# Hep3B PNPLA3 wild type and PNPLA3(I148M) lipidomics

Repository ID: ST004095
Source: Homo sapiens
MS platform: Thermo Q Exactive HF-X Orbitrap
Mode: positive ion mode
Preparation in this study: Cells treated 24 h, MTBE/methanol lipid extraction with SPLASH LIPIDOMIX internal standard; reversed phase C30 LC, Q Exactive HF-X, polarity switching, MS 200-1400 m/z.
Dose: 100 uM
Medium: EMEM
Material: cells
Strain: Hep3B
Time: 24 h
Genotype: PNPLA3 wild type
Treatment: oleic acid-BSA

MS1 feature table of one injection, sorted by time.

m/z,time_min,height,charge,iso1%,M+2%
212.1940,20.24,2.7e6,-,-,-
827.7094,20.25,4.2e6,-,-,-
212.1883,20.25,3.2e6,-,-,-
212.4445,20.25,2.5e6,-,-,-
879.7871,20.25,2.3e6,-,-,-
857.7591,20.27,3.4e6,-,-,-
831.7411,20.27,3.2e6,-,-,-
549.4626,20.27,2.9e6,-,-,-
875.2649,20.27,2.3e6,-,-,-
869.6989,20.30,2.9e6,-,-,-
1761.5638,20.31,5.0e6,-,-,-
892.9492,20.31,2.6e6,-,-,-
225.2019,20.31,2.0e6,-,-,-
1782.5562,20.33,3.9e6,-,-,-
1808.5720,20.33,3.7e6,-,-,-
908.7582,20.33,2.8e6,-,-,-
225.1961,20.33,1.6e6,-,-,-
860.7672,20.34,4.4e6,1,51,-
895.7144,20.34,3.4e6,1,77,-
1736.4981,20.34,2.9e6,1,128,87
1755.5400,20.34,2.8e6,1,110,-
718.6461,20.34,2.1e6,-,-,-
1693.5225,20.36,5.8e6,1,107,73
1762.5110,20.36,2.2e6,-,-,-
916.8297,20.36,2.2e6,-,-,-
1667.5085,20.37,2.5e6,1,114,79
942.8439,20.37,1.9e6,-,-,-
1028.8610,20.39,8.0e6,1,77,-
1835.5994,20.39,5.8e6,1,114,86
313.3210,20.39,1.5e6,-,-,-
1005.8572,20.39,1.2e6,-,-,-
982.8395,20.40,4.2e6,-,-,-
947.7438,20.40,3.6e6,1,63,-
910.7928,20.40,3.5e6,-,-,-
1763.5130,20.40,3.5e6,1,58,-
1788.5289,20.40,2.2e6,1,119,-
231.7060,20.40,1.6e6,-,-,-
725.6886,20.40,1.5e6,-,-,-
956.8243,20.42,6.0e6,1,61,-
921.7301,20.42,4.7e6,1,57,-
